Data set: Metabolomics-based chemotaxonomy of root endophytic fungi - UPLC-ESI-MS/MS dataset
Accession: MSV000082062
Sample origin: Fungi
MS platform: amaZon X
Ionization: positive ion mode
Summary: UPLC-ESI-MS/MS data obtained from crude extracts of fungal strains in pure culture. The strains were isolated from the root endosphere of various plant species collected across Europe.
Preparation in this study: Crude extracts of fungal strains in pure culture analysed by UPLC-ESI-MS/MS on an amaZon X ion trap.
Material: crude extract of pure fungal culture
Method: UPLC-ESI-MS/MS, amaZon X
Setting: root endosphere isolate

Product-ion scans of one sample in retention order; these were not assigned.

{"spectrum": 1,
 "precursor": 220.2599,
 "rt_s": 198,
 "x": [203.1844, 203.0354, 202.0826, 201.0249, 199.8658, 190.1030, 178.1241, 174.9904, 172.1780, 162.2103, 161.0937, 146.9272, 145.1465, 144.1178, 115.9278],
 "height": [1, 5, 100, 3, 3, 2, 18, 7, 2, 3, 73, 1, 4, 2, 2]}

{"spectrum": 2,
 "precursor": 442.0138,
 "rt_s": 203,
 "x": [426.0099, 424.9783, 423.9841, 422.9898, 422.0142, 406.9861, 405.9960, 397.0133, 395.9654, 378.0350, 326.0032, 323.9533, 247.0232],
 "height": [6, 27, 100, 1, 5, 3, 13, 1, 1, 2, 1, 2, 3]}

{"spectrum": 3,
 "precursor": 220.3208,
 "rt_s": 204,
 "x": [202.9661, 202.1115, 201.1538, 200.8948, 200.1677, 198.8968, 190.9287, 178.0466, 177.1783, 174.9598, 174.2230, 174.0042, 169.0530, 162.1737, 161.0590, 122.0140, 106.9905],
 "height": [15, 100, 11, 13, 5, 5, 3, 8, 4, 5, 6, 17, 11, 10, 71, 3, 3]}

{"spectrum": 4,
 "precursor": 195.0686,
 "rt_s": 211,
 "x": [177.0486, 176.0513, 175.0527, 170.0216, 166.0218, 165.0602, 159.1156, 150.1153, 149.1361, 147.0103, 139.1781, 135.0646, 127.1156, 126.0617, 117.0466, 101.1156],
 "height": [59, 14, 48, 8, 7, 23, 9, 9, 11, 10, 17, 12, 8, 33, 100, 12]}

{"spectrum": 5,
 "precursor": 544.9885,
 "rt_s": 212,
 "x": [528.1899, 527.9807, 527.7168, 527.0504, 526.0876, 525.3494, 525.0970, 522.5505, 520.3915, 518.0327, 515.9967, 513.9874, 513.0820, 507.9715, 501.2343, 499.9772, 486.1080, 485.8703, 484.2855, 482.8356, 471.7851, 446.9850, 418.9537, 417.9546, 416.9488, 416.0577, 415.0021, 401.1097, 389.9534, 389.0144, 387.9565, 386.9695, 385.9799, 333.9619, 320.2031, 246.9591],
 "height": [5, 5, 4, 9, 12, 5, 14, 4, 4, 3, 3, 5, 7, 7, 3, 6, 6, 5, 4, 4, 8, 3, 4, 22, 100, 4, 9, 4, 4, 4, 7, 3, 10, 4, 5, 4]}

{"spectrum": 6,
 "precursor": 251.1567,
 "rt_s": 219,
 "x": [244.0568, 233.8923, 233.0528, 232.1054, 231.0432, 221.9708, 221.0472, 220.0394, 219.0726, 217.8035, 215.0213, 214.0220, 213.2405, 208.9326, 205.0994, 197.0381, 191.0376, 190.0767, 189.0184, 187.0918, 179.0013, 177.0709, 173.0846, 171.9647, 167.0122, 166.0375, 164.9738, 163.9593, 161.9907, 161.1205, 155.0475, 150.9755, 149.9632, 138.0747, 131.0866, 125.1156],
 "height": [5, 5, 100, 27, 19, 4, 6, 2, 8, 3, 14, 4, 3, 4, 8, 6, 11, 3, 14, 3, 18, 4, 3, 2, 7, 4, 3, 3, 2, 5, 3, 4, 9, 4, 8, 4]}

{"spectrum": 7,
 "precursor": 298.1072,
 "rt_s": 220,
 "x": [281.1287, 280.8586, 280.0408, 279.1063, 278.2239, 278.0628, 273.8472, 272.9115, 272.3019, 268.9614, 267.9964, 266.0838, 262.0039, 253.9561, 253.1337, 251.9341, 250.9884, 248.7722, 240.0122, 237.0359, 236.1040, 231.0210, 221.0933, 186.1074, 182.0424, 181.0825, 180.0269, 178.9526, 178.0515, 153.0215, 152.0817, 148.1044, 138.1606, 137.0735, 133.0796, 107.0549],
 "height": [5, 4, 100, 26, 3, 14, 3, 3, 2, 3, 2, 5, 3, 3, 3, 4, 3, 2, 4, 2, 3, 3, 6, 3, 5, 3, 51, 3, 10, 3, 5, 3, 2, 20, 3, 3]}

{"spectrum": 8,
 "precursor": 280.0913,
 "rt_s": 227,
 "x": [263.2032, 262.0076, 261.0853, 260.9721, 260.0656, 252.1290, 251.1566, 249.8993, 249.1380, 248.0558, 244.0094, 243.1116, 238.0918, 236.0205, 234.0462, 233.0553, 232.1579, 230.1364, 223.0603, 220.1411, 218.9983, 207.0498, 205.0726, 202.0675, 190.0724, 182.0305, 181.0537, 179.9844, 179.0408, 178.0343, 165.9552, 161.0355, 148.9873, 136.9675, 124.0309, 120.1344],
 "height": [6, 22, 6, 26, 32, 5, 6, 5, 18, 9, 7, 5, 5, 5, 12, 6, 6, 16, 6, 8, 6, 5, 10, 5, 5, 26, 9, 100, 7, 8, 5, 7, 6, 27, 6, 6]}

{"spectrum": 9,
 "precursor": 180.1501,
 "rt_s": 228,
 "x": [176.8980, 166.8967, 163.0777, 162.0443, 159.9538, 153.1156, 143.1156, 140.0531, 138.1550, 136.8345, 134.0528, 123.0812, 122.1464, 120.9141, 120.0188, 112.0484],
 "height": [3, 2, 2, 100, 8, 2, 2, 1, 2, 1, 2, 2, 2, 2, 4, 54]}

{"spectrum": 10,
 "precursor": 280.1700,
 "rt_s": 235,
 "x": [263.0838, 262.0820, 261.0554, 260.1199, 252.1113, 249.0976, 244.8967, 243.9075, 242.0676, 237.0563, 236.1202, 232.9575, 221.0590, 220.0436, 219.0204, 218.1722, 215.9019, 201.0713, 199.0376, 197.0868, 188.1507, 183.9427, 182.0235, 180.0007, 168.1255, 161.0417, 160.0799, 154.0255, 153.0098, 149.9735, 139.0254, 137.9986, 137.0262, 136.0213, 124.9907, 120.0545],
 "height": [18, 21, 41, 30, 18, 7, 4, 8, 7, 5, 6, 10, 4, 7, 6, 5, 6, 5, 5, 6, 4, 5, 11, 100, 7, 6, 7, 7, 7, 4, 6, 11, 37, 5, 5, 9]}

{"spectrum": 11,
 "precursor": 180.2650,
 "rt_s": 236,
 "x": [162.0301, 161.1338, 160.9593, 159.9760, 153.0846, 152.0217, 147.9904, 117.9899, 112.1032],
 "height": [100, 13, 34, 72, 6, 10, 20, 9, 36]}

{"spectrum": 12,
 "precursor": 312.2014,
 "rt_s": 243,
 "x": [310.3583, 297.0823, 296.1591, 295.0635, 294.0455, 293.0922, 291.9986, 287.0259, 284.9594, 283.0659, 278.1245, 275.7475, 275.0869, 272.8972, 266.9927, 264.9991, 262.2368, 235.0208, 219.0178, 206.0733, 197.9923, 190.8966, 188.9911, 187.9880, 180.9883, 178.0024, 177.0087, 176.0773, 174.9620, 160.0556, 146.0538, 145.0292, 138.9662, 134.8981, 117.0415, 115.1007],
 "height": [2, 1, 3, 5, 8, 11, 4, 5, 1, 3, 1, 2, 3, 2, 1, 2, 2, 4, 1, 2, 2, 1, 7, 44, 1, 8, 100, 2, 4, 2, 3, 59, 2, 1, 6, 1]}
